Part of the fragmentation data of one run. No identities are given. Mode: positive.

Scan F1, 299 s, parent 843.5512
245.1653: 42, 272.1044: 40, 282.2254: 58, 310.2224: 52, 312.2391: 46, 346.2187: 32, 393.2652: 100, 411.2753: 47, 433.2597: 53, 462.2892: 50, 480.3024: 38, 534.3116: 63, 563.3430: 47, 581.3585: 37

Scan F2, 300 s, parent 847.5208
215.1135: 19, 254.0902: 15, 272.1063: 23, 284.1414: 20, 284.2405: 26, 312.2371: 42, 346.2191: 16, 395.2787: 29, 413.2932: 14, 482.3181: 16, 534.3132: 35, 565.3584: 26, 583.3714: 16, 847.5215: 100

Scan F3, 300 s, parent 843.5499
86.0481: 26, 245.1662: 47, 272.1037: 37, 284.2407: 61, 312.2373: 100, 313.2430: 29, 385.1957: 36, 395.2790: 44, 413.2887: 38, 433.2541: 51, 482.3195: 35, 534.3112: 67, 565.3553: 31, 583.3690: 26

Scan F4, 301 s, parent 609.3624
312.1387: 1, 338.1912: 1, 379.2262: 2, 425.2343: 4, 426.2363: 1, 450.2649: 1, 478.2643: 1, 495.2879: 1, 496.2731: 20, 497.2759: 6, 498.2806: 1, 511.2502: 1, 581.3628: 1, 609.3625: 100

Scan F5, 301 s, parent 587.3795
120.0407: 42, 157.1006: 14, 185.0993: 17, 244.1476: 38, 259.1595: 20, 262.1597: 54, 272.1452: 28, 287.1572: 16, 290.1575: 100, 291.1614: 20, 403.2504: 60, 404.2539: 16, 446.2955: 24, 474.2918: 24

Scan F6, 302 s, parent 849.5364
272.1038: 2, 284.2392: 4, 285.2426: 2, 312.2378: 3, 396.2818: 2, 483.3202: 2, 584.3710: 2, 609.3648: 14, 610.3636: 4, 631.3490: 4, 736.4526: 6, 737.4596: 2, 847.5251: 4, 849.5378: 100

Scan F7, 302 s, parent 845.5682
245.1669: 40, 254.0924: 38, 272.1057: 41, 284.2404: 87, 312.2369: 92, 395.2790: 80, 482.3153: 33, 534.3116: 41, 565.3545: 44, 583.3710: 34, 609.3624: 100, 610.3653: 51, 696.4495: 31, 736.4519: 44

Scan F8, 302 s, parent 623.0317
331.9390: 7, 333.9339: 4, 351.9489: 5, 393.9615: 14, 413.9651: 8, 415.9631: 8, 455.9785: 12, 475.9850: 18, 477.9832: 33, 540.0038: 83, 541.0058: 8, 558.0153: 29, 623.0325: 100

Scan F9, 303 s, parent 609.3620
312.1421: 1, 338.1920: 1, 379.2251: 2, 425.2330: 5, 426.2356: 1, 450.2647: 1, 451.2687: 1, 478.2620: 1, 495.2912: 1, 496.2739: 23, 497.2770: 7, 498.2797: 1, 511.2495: 1, 609.3622: 100

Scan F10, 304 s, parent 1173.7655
185.0987: 7, 272.1449: 8, 290.1572: 19, 316.2070: 13, 385.2384: 8, 403.2496: 47, 404.2532: 12, 446.2953: 8, 474.2908: 94, 475.2936: 23, 559.3845: 26, 560.3847: 10, 587.3798: 100, 588.3821: 38

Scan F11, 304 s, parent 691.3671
364.1488: 100, 365.1521: 20, 368.1832: 30, 369.1864: 8, 468.2773: 61, 469.2807: 18, 470.2841: 3, 533.2313: 27, 534.2339: 9, 609.3618: 42, 610.3673: 12, 631.3441: 78, 632.3489: 25, 633.3511: 6

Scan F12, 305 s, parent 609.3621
312.1415: 1, 379.2261: 2, 380.2270: 1, 398.1580: 1, 425.2329: 7, 426.2370: 2, 450.2660: 2, 478.2635: 1, 495.2871: 1, 496.2734: 28, 497.2768: 8, 498.2783: 1, 511.2483: 1, 609.3622: 100

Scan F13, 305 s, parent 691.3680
364.1490: 100, 365.1528: 20, 368.1816: 30, 369.1878: 5, 468.2776: 63, 469.2806: 16, 533.2309: 25, 534.2340: 9, 549.4861: 6, 609.3621: 39, 610.3629: 14, 631.3441: 69, 632.3482: 26, 633.3532: 4

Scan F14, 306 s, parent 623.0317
331.9384: 9, 351.9471: 7, 353.9394: 5, 393.9591: 16, 413.9661: 8, 415.9602: 11, 455.9812: 15, 457.9769: 4, 475.9882: 20, 477.9842: 29, 540.0027: 81, 541.0065: 9, 558.0136: 25, 623.0322: 100

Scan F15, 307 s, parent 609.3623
312.1407: 1, 338.1901: 1, 379.2259: 2, 425.2327: 6, 426.2363: 1, 450.2661: 2, 451.2692: 1, 478.2608: 1, 495.2885: 1, 496.2733: 26, 497.2771: 8, 498.2790: 1, 511.2491: 1, 609.3620: 100

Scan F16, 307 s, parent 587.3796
86.0488: 19, 120.0404: 48, 157.1001: 14, 185.0993: 15, 244.1473: 39, 259.1600: 21, 262.1598: 60, 272.1457: 27, 287.1576: 15, 290.1576: 100, 291.1606: 18, 403.2501: 49, 446.2943: 23, 474.2912: 19

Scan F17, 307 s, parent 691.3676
364.1486: 100, 365.1517: 19, 368.1826: 33, 369.1864: 5, 468.2770: 64, 469.2813: 17, 533.2314: 25, 534.2352: 6, 549.4857: 6, 609.3620: 39, 610.3638: 12, 631.3447: 65, 632.3479: 27, 633.3519: 6

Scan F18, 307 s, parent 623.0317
331.9402: 7, 351.9466: 7, 393.9606: 15, 413.9703: 11, 415.9641: 14, 455.9790: 13, 457.9762: 5, 475.9872: 16, 477.9831: 30, 540.0018: 87, 541.0040: 9, 558.0135: 28, 559.0177: 4, 623.0322: 100

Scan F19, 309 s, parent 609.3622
312.1419: 2, 338.1899: 1, 379.2238: 2, 398.1572: 1, 425.2332: 7, 426.2375: 2, 450.2657: 2, 451.2678: 1, 478.2631: 1, 495.2886: 1, 496.2740: 30, 497.2763: 9, 498.2799: 2, 609.3624: 100

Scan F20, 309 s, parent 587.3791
86.0483: 18, 120.0403: 48, 244.1478: 43, 259.1599: 21, 262.1597: 58, 272.1454: 29, 287.1573: 16, 290.1573: 100, 291.1609: 21, 375.2549: 14, 403.2501: 39, 404.2538: 14, 446.2932: 22, 474.2920: 16

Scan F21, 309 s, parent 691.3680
364.1479: 100, 365.1517: 29, 368.1809: 34, 369.1894: 6, 468.2769: 62, 469.2816: 20, 533.2317: 28, 549.4852: 31, 550.4875: 8, 551.5020: 6, 609.3590: 35, 610.3625: 15, 631.3459: 59, 632.3515: 33

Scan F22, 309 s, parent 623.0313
331.9392: 9, 351.9460: 8, 353.9417: 5, 393.9606: 15, 413.9673: 8, 415.9615: 11, 455.9803: 16, 457.9755: 5, 475.9885: 19, 477.9821: 35, 540.0028: 88, 541.0046: 10, 558.0129: 32, 623.0317: 100

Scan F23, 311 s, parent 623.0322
415.9593: 4, 455.9745: 5, 475.9875: 5, 477.9822: 12, 510.2885: 4, 540.0024: 39, 541.0081: 6, 558.0125: 14, 623.0314: 100

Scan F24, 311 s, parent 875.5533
215.1135: 1, 272.1024: 1, 310.2576: 3, 338.2528: 2, 339.2566: 2, 421.2963: 1, 422.2956: 2, 423.3027: 1, 549.4937: 1, 591.3771: 1, 762.4708: 4, 763.4700: 2, 857.5270: 1, 875.5536: 100

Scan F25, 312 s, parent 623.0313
331.9393: 7, 351.9440: 6, 393.9622: 18, 413.9684: 12, 415.9652: 10, 455.9776: 12, 475.9870: 16, 477.9832: 35, 510.2895: 21, 511.2941: 6, 540.0021: 73, 541.0063: 7, 558.0124: 31, 623.0324: 100

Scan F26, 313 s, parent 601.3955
86.0495: 15, 120.0407: 48, 258.1646: 42, 259.1643: 33, 276.1770: 64, 277.1790: 14, 286.1614: 35, 287.1587: 21, 304.1744: 100, 305.1737: 34, 417.2650: 49, 418.2674: 20, 460.3093: 27, 488.3111: 21

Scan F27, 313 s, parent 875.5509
176.0347: 3, 272.1118: 3, 302.1572: 3, 338.2588: 4, 339.2606: 4, 549.4831: 12, 550.4926: 4, 623.3792: 16, 624.3865: 4, 649.4041: 3, 762.4704: 4, 821.5099: 4, 875.5572: 100

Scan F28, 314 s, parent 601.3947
86.0481: 22, 120.0404: 60, 139.0753: 17, 185.0984: 16, 258.1643: 48, 259.1619: 30, 276.1758: 53, 286.1619: 25, 287.1591: 17, 304.1739: 100, 305.1758: 30, 417.2657: 46, 418.2705: 20, 460.3117: 23

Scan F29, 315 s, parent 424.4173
72.0290: 13, 104.9492: 7, 126.0904: 20, 176.0350: 9, 336.3149: 55, 337.3170: 18, 343.2035: 5, 353.3414: 21, 362.2560: 12, 407.3894: 100, 408.3905: 35, 424.4169: 23

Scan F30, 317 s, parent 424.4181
104.9487: 11, 126.0890: 37, 176.0370: 15, 262.9574: 9, 336.3121: 47, 337.3175: 14, 353.3399: 15, 354.3474: 10, 362.2575: 12, 385.1660: 8, 407.3900: 100, 408.3941: 45, 409.3926: 14, 424.4176: 43

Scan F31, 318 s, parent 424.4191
72.0306: 15, 104.9483: 8, 126.0876: 22, 176.0349: 7, 180.9577: 4, 253.1671: 5, 336.3126: 56, 337.3194: 15, 343.1612: 4, 343.2155: 5, 353.3411: 17, 407.3900: 100, 408.3970: 32, 424.4197: 30

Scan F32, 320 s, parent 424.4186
72.0291: 23, 104.9518: 6, 126.0892: 29, 127.0916: 5, 175.0053: 4, 176.0345: 4, 336.3122: 56, 337.0843: 5, 337.3170: 14, 353.3410: 20, 407.3907: 100, 408.3930: 34, 422.2840: 4, 424.4192: 28

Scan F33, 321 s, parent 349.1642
104.9487: 100, 186.9684: 22, 349.1679: 17

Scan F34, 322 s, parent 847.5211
455.2428: 1, 693.3826: 1, 734.4370: 1, 847.5217: 100

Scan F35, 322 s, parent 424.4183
72.0285: 18, 126.0901: 30, 176.0346: 5, 336.3110: 67, 337.3142: 9, 338.3231: 5, 353.3410: 23, 354.3456: 10, 362.2567: 4, 368.2084: 4, 407.3914: 100, 408.3964: 30, 409.3986: 7, 424.4179: 38

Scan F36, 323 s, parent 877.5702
245.1656: 1, 312.2824: 1, 341.2831: 2, 423.3120: 2, 549.4866: 1, 594.3925: 1, 764.4835: 5, 765.4717: 3, 795.4587: 2, 834.5393: 1, 847.5197: 2, 859.5472: 3, 875.5325: 2, 877.5702: 100

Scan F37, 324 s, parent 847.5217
693.3821: 1, 734.4363: 1, 735.4501: 1, 847.5215: 100

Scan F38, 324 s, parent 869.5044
272.0999: 4, 388.1488: 6, 516.2973: 4, 542.3037: 4, 637.3925: 4, 641.3345: 9, 642.3265: 5, 671.3512: 4, 795.4663: 100, 796.4652: 38, 797.4691: 10, 825.4778: 36, 826.4832: 16, 827.4860: 4

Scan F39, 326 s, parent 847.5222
86.0479: 1, 175.0031: 1, 186.9617: 1, 228.9591: 1, 455.2491: 1, 538.2838: 1, 693.3645: 1, 716.4123: 1, 734.4398: 2, 829.5162: 1, 847.5206: 100

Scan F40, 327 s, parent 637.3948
228.9590: 26, 306.9251: 9, 333.0591: 6, 337.0932: 12, 351.1978: 5, 453.2632: 5, 454.2719: 5, 519.2538: 6, 524.3106: 26, 536.5032: 7, 557.6691: 5, 621.1533: 13, 637.3932: 100

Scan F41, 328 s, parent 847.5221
245.1687: 1, 284.2418: 1, 455.2406: 1, 464.2948: 1, 498.2944: 2, 499.2953: 1, 516.2933: 1, 519.2573: 2, 520.2673: 1, 693.3782: 1, 734.4393: 3, 791.5419: 1, 827.5560: 1, 847.5205: 100

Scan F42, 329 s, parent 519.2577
81.0200: 1, 104.9497: 2, 128.9153: 2, 137.0589: 2, 186.9672: 2, 189.0220: 1, 251.0282: 1, 253.0886: 1, 307.0922: 3, 363.1597: 2, 378.3135: 1, 427.2352: 1, 517.3697: 10, 519.2558: 100

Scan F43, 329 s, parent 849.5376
455.2339: 1, 519.2567: 1, 520.2740: 1, 693.3823: 1, 736.4587: 1, 737.4414: 1, 847.5217: 18, 849.5366: 100

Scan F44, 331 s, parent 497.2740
104.9479: 5, 133.9806: 4, 162.0133: 3, 169.1107: 4, 186.9664: 9, 251.0686: 4, 254.9596: 3, 279.0710: 3, 325.1438: 3, 413.2544: 4, 441.2097: 22, 442.2111: 8, 497.2732: 100

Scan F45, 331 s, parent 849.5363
519.2632: 1, 693.3804: 1, 736.4507: 2, 737.4509: 1, 831.5277: 1, 847.5184: 2, 849.5369: 100

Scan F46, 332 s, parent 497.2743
128.9218: 6, 163.0386: 2, 186.9692: 6, 235.0291: 3, 309.0948: 4, 337.0952: 3, 385.1414: 6, 436.9903: 3, 441.2065: 21, 442.2098: 10, 443.2100: 3, 497.2725: 100

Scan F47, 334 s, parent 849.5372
132.9483: 1, 228.9600: 1, 284.2406: 1, 477.3157: 1, 519.2543: 6, 520.2597: 2, 683.2709: 2, 693.3846: 2, 736.4549: 2, 847.5233: 3, 849.5383: 100

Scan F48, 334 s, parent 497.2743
104.9489: 1, 181.0557: 1, 186.9635: 2, 209.0542: 1, 253.0352: 2, 308.0919: 1, 365.1683: 1, 385.1415: 1, 421.2400: 1, 441.2089: 27, 442.2130: 9, 443.2140: 2, 495.2583: 1, 497.2745: 100

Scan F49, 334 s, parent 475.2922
147.0810: 4, 174.9850: 3, 251.0253: 90, 252.0291: 12, 269.0363: 2, 307.0935: 100, 308.0958: 17, 309.1003: 3, 363.1606: 86, 364.1636: 19, 365.1638: 3, 419.2274: 7, 420.2281: 2, 473.3386: 9

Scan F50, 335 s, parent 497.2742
104.9486: 2, 121.0606: 1, 193.0533: 1, 223.0728: 1, 253.0276: 1, 308.0938: 1, 309.0954: 1, 364.1640: 1, 365.1625: 2, 385.1433: 2, 434.2822: 1, 441.2079: 24, 442.2144: 5, 497.2742: 100

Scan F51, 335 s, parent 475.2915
147.0817: 3, 175.0022: 1, 251.0255: 87, 252.0264: 12, 269.0340: 2, 307.0940: 100, 308.0957: 22, 309.0933: 2, 325.1076: 2, 363.1602: 81, 364.1628: 20, 365.1599: 2, 419.2242: 7, 473.3388: 6

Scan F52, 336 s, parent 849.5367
86.0489: 1, 156.0318: 1, 299.2453: 1, 519.2587: 12, 520.2581: 3, 521.2698: 1, 736.4525: 3, 737.4594: 1, 847.5262: 2, 849.5388: 100

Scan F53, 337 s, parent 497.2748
104.9492: 5, 128.9149: 2, 146.9678: 2, 166.9709: 2, 184.8571: 2, 186.9675: 3, 363.1642: 2, 385.1512: 2, 421.2336: 2, 441.2094: 26, 442.2106: 6, 497.2749: 100

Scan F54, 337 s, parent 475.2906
186.9723: 3, 251.0254: 100, 252.0279: 12, 253.0275: 3, 269.0358: 3, 307.0934: 93, 308.0963: 24, 309.1042: 4, 363.1597: 79, 364.1635: 19, 365.1712: 2, 419.2274: 9, 420.2337: 4, 473.3386: 5

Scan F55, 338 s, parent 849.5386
245.1636: 8, 254.0931: 4, 310.2592: 9, 338.2529: 11, 341.1898: 4, 421.2936: 5, 498.2814: 8, 508.3387: 7, 516.2972: 15, 519.2551: 24, 683.2652: 4, 817.5519: 5, 847.5110: 6, 849.5386: 100

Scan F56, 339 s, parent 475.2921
147.0800: 3, 174.9946: 5, 186.9670: 6, 228.9538: 5, 251.0256: 86, 252.0256: 14, 307.0934: 100, 308.0960: 21, 309.0967: 5, 363.1581: 72, 364.1637: 20, 419.2221: 7, 473.3414: 13

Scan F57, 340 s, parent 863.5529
177.0795: 1, 228.9592: 2, 519.2537: 1, 663.3148: 1, 693.3931: 1, 748.4539: 1, 750.4715: 1, 751.4828: 1, 861.5391: 14, 863.5529: 100

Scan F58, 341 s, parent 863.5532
89.0132: 1, 128.9182: 1, 186.9667: 1, 228.9622: 1, 251.1254: 1, 750.4633: 3, 845.5562: 1, 861.4805: 1, 861.5383: 2, 863.5530: 100

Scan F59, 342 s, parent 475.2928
104.9484: 6, 107.9261: 4, 128.9153: 4, 147.0799: 5, 186.9654: 9, 228.9615: 11, 251.0256: 88, 252.0359: 7, 307.0934: 100, 308.0958: 20, 363.1600: 82, 364.1646: 24, 419.2251: 8, 473.3396: 6

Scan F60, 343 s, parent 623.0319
331.9385: 5, 393.9596: 14, 413.9690: 10, 415.9638: 11, 455.9828: 10, 475.9888: 16, 477.9834: 28, 478.9812: 6, 540.0034: 86, 541.0046: 7, 558.0106: 21, 619.4460: 5, 620.4448: 6, 623.0302: 100

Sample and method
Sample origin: Photobacterium galatheae
Instrument: impact HD
Study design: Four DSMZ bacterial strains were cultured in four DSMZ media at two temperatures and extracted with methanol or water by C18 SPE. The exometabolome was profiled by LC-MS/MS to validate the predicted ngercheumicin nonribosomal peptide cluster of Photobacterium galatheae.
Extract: methanol
Setting: growth temperature 28 C
Strain: DSM 100496
Medium: DSMZ medium 1
Data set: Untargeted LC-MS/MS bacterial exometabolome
